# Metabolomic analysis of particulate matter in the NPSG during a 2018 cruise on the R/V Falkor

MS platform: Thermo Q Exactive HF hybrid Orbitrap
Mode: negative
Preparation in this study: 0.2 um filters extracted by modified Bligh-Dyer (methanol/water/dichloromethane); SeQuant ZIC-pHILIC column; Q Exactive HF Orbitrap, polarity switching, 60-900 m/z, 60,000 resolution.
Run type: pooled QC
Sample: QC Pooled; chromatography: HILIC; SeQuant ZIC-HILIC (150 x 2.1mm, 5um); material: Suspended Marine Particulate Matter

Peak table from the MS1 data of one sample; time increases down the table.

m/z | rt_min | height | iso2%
61.036 | 17.04 | 2.1e5 | -
146.072 | 17.04 | 1.8e5 | -
215.093 | 17.04 | 1.6e5 | -
189.078 | 17.06 | 2.8e5 | -
89.013 | 17.06 | 1.5e5 | -
134.071 | 17.07 | 1.4e5 | -
180.958 | 17.09 | 5.3e5 | -
80.011 | 17.09 | 4.8e5 | -
61.027 | 17.09 | 2.8e5 | -
348.870 | 17.09 | 1.7e5 | -
141.966 | 17.09 | 1.3e5 | -
61.037 | 17.10 | 1.3e5 | -
171.102 | 17.13 | 1.2e5 | -
101.035 | 17.15 | 1.9e5 | -
164.046 | 17.15 | 1.9e5 | -
120.019 | 17.15 | 1.5e5 | -
113.035 | 17.15 | 1.3e5 | -
256.237 | 17.15 | 1.3e5 | -
89.013 | 17.16 | 1.4e5 | -
128.034 | 17.16 | 1.3e5 | -
61.010 | 17.18 | 1.6e5 | -
61.027 | 17.19 | 2.7e5 | -
227.447 | 17.21 | 1.8e5 | -
60.974 | 17.21 | 1.8e5 | -
116.933 | 17.22 | 1.2e5 | -
61.115 | 17.24 | 6.6e5 | -
60.870 | 17.24 | 6.4e5 | -
134.960 | 17.24 | 1.8e5 | -
61.009 | 17.24 | 1.6e5 | -
115.075 | 17.25 | 4.6e5 | -
206.952 | 17.25 | 3.1e5 | -
217.108 | 17.25 | 9.4e4 | -
97.065 | 17.27 | 1.2e5 | -
114.985 | 17.27 | 1.0e5 | -
117.003 | 17.28 | 1.3e5 | -
104.985 | 17.28 | 1.2e5 | -
171.138 | 17.30 | 1.8e5 | -
96.056 | 17.30 | 9.3e4 | -
227.451 | 17.31 | 1.1e5 | -
178.062 | 17.31 | 1.1e5 | -
273.135 | 17.31 | 1.0e5 | -
94.029 | 17.31 | 1.0e5 | -
116.019 | 17.33 | 9.6e4 | -
60.957 | 17.34 | 2.7e5 | -
103.039 | 17.34 | 1.0e5 | -
150.959 | 17.38 | 2.0e5 | -
198.956 | 17.38 | 1.2e5 | -
100.039 | 17.38 | 1.2e5 | -
135.982 | 17.38 | 1.1e5 | -
61.027 | 17.39 | 2.8e5 | -
289.130 | 17.41 | 1.2e5 | -
238.892 | 17.42 | 1.6e5 | -
158.008 | 17.42 | 1.5e5 | -
147.030 | 17.44 | 9.5e4 | -
171.067 | 17.45 | 6.5e5 | -
90.009 | 17.45 | 6.2e5 | -
60.870 | 17.45 | 5.6e5 | -
133.051 | 17.45 | 5.6e5 | -
159.067 | 17.45 | 5.5e5 | -
80.964 | 17.45 | 5.3e5 | -
162.067 | 17.45 | 3.9e5 | -
93.008 | 17.45 | 3.9e5 | -
121.040 | 17.45 | 3.7e5 | -
147.067 | 17.45 | 3.6e5 | -
177.078 | 17.45 | 3.0e5 | -
172.062 | 17.45 | 2.9e5 | -
146.035 | 17.45 | 2.8e5 | -
198.078 | 17.45 | 2.7e5 | -
183.067 | 17.45 | 2.4e5 | -
216.089 | 17.45 | 2.4e5 | -
135.056 | 17.45 | 2.1e5 | -
89.013 | 17.45 | 2.1e5 | -
210.078 | 17.45 | 1.7e5 | -
61.010 | 17.45 | 1.7e5 | -
133.059 | 17.45 | 1.6e5 | -
164.082 | 17.45 | 1.3e5 | -
162.030 | 17.45 | 1.1e5 | -
61.017 | 17.47 | 4.0e5 | -
165.078 | 17.47 | 1.4e5 | -
94.004 | 17.47 | 1.3e5 | -
129.018 | 17.48 | 1.2e5 | -
83.993 | 17.48 | 1.2e5 | -
94.956 | 17.48 | 1.0e5 | -
61.010 | 17.50 | 1.4e5 | -
81.045 | 17.51 | 7.2e5 | -
95.024 | 17.51 | 6.4e5 | -
66.009 | 17.51 | 6.3e5 | -
110.035 | 17.51 | 5.6e5 | -
65.997 | 17.51 | 4.9e5 | -
111.055 | 17.51 | 3.5e5 | -
173.083 | 17.51 | 2.6e5 | -
69.008 | 17.51 | 2.5e5 | -
152.046 | 17.51 | 2.3e5 | -
76.003 | 17.51 | 1.6e5 | -
119.061 | 17.51 | 1.5e5 | -
138.030 | 17.51 | 1.4e5 | -
213.089 | 17.51 | 1.4e5 | -
151.051 | 17.51 | 1.1e5 | -
225.090 | 17.51 | 1.1e5 | -
191.093 | 17.51 | 1.1e5 | -
121.051 | 17.53 | 6.9e5 | -
161.046 | 17.53 | 2.6e5 | -
84.027 | 17.53 | 9.0e4 | -
227.449 | 17.54 | 1.8e5 | -
215.093 | 17.54 | 1.5e5 | -
128.034 | 17.54 | 1.4e5 | -
348.870 | 17.54 | 1.3e5 | -
174.067 | 17.54 | 1.2e5 | -
72.008 | 17.54 | 1.1e5 | -
87.044 | 17.56 | 2.9e5 | -
138.019 | 17.57 | 1.4e5 | -
60.979 | 17.57 | 1.3e5 | -
71.013 | 17.59 | 9.7e4 | -
134.071 | 17.60 | 1.6e5 | -
116.019 | 17.62 | 9.1e4 | -
166.054 | 17.63 | 1.1e5 | -
107.024 | 17.65 | 7.2e5 | -
110.035 | 17.65 | 6.2e5 | -
82.040 | 17.65 | 6.1e5 | -
175.062 | 17.65 | 5.4e5 | -
107.043 | 17.65 | 4.7e5 | -
189.078 | 17.65 | 4.3e5 | -
160.051 | 17.65 | 3.6e5 | -
187.062 | 17.65 | 3.5e5 | -
149.046 | 17.65 | 3.5e5 | -
137.035 | 17.65 | 3.4e5 | -
97.040 | 17.65 | 3.3e5 | -
69.008 | 17.65 | 3.1e5 | -
202.073 | 17.65 | 2.8e5 | -
201.078 | 17.65 | 2.8e5 | -
164.046 | 17.65 | 2.6e5 | -
94.004 | 17.65 | 2.6e5 | -
166.062 | 17.65 | 2.5e5 | -
116.024 | 17.65 | 2.4e5 | -
150.030 | 17.65 | 2.2e5 | -
191.057 | 17.65 | 1.9e5 | -
200.058 | 17.65 | 1.9e5 | -
135.030 | 17.65 | 1.9e5 | -
108.039 | 17.65 | 1.9e5 | -
76.987 | 17.65 | 1.8e5 | -
139.050 | 17.65 | 1.7e5 | -
160.062 | 17.65 | 1.7e5 | -
203.093 | 17.65 | 1.7e5 | -
138.030 | 17.65 | 1.6e5 | -
108.056 | 17.65 | 1.6e5 | -
96.056 | 17.65 | 1.6e5 | -
178.062 | 17.65 | 1.5e5 | -
110.024 | 17.65 | 1.4e5 | -
188.057 | 17.65 | 1.4e5 | -
98.035 | 17.65 | 1.3e5 | -
256.236 | 17.65 | 9.7e4 | -
61.004 | 17.66 | 1.5e5 | -
123.019 | 17.68 | 1.8e5 | -
60.974 | 17.68 | 1.4e5 | -
190.974 | 17.71 | 4.5e5 | -
94.992 | 17.72 | 1.2e5 | -
67.029 | 17.75 | 2.4e5 | -
94.029 | 17.75 | 1.8e5 | -
84.019 | 17.75 | 1.7e5 | -
100.039 | 17.75 | 1.5e5 | -
112.039 | 17.75 | 1.0e5 | -
132.020 | 17.75 | 9.2e4 | -
61.017 | 17.77 | 4.2e5 | -
61.036 | 17.77 | 2.8e5 | -
133.984 | 17.79 | 5.9e5 | -
227.447 | 17.79 | 1.7e5 | -
160.979 | 17.79 | 1.4e5 | -
84.008 | 17.80 | 1.8e5 | -
120.019 | 17.80 | 1.6e5 | -
277.130 | 17.80 | 1.3e5 | -
174.067 | 17.82 | 1.5e5 | -
183.067 | 17.82 | 1.2e5 | -
125.035 | 17.83 | 2.7e5 | -
272.925 | 17.83 | 9.1e4 | -
94.913 | 17.85 | 2.0e5 | -
210.078 | 17.85 | 1.7e5 | -
191.093 | 17.85 | 1.3e5 | -
219.088 | 17.85 | 1.1e5 | -
192.972 | 17.86 | 2.1e5 | -
61.027 | 17.89 | 2.4e5 | -
136.076 | 17.89 | 9.0e4 | -
191.975 | 17.91 | 2.0e5 | -
60.973 | 17.91 | 1.6e5 | -
137.940 | 17.91 | 1.0e5 | -
217.073 | 17.91 | 9.1e4 | -
98.966 | 17.92 | 4.4e5 | -
101.023 | 17.94 | 2.1e5 | -
117.003 | 17.95 | 1.0e5 | -
60.974 | 18.00 | 1.6e5 | -
61.009 | 18.00 | 1.4e5 | -
116.019 | 18.00 | 1.2e5 | -
135.970 | 18.01 | 1.6e5 | -
141.965 | 18.03 | 1.1e5 | -
135.982 | 18.03 | 9.5e4 | -
61.027 | 18.07 | 2.4e5 | -
184.062 | 18.07 | 1.1e5 | -
134.981 | 18.09 | 6.9e5 | -
149.962 | 18.09 | 1.5e5 | -
135.019 | 18.09 | 1.2e5 | -
108.056 | 18.10 | 1.3e5 | -
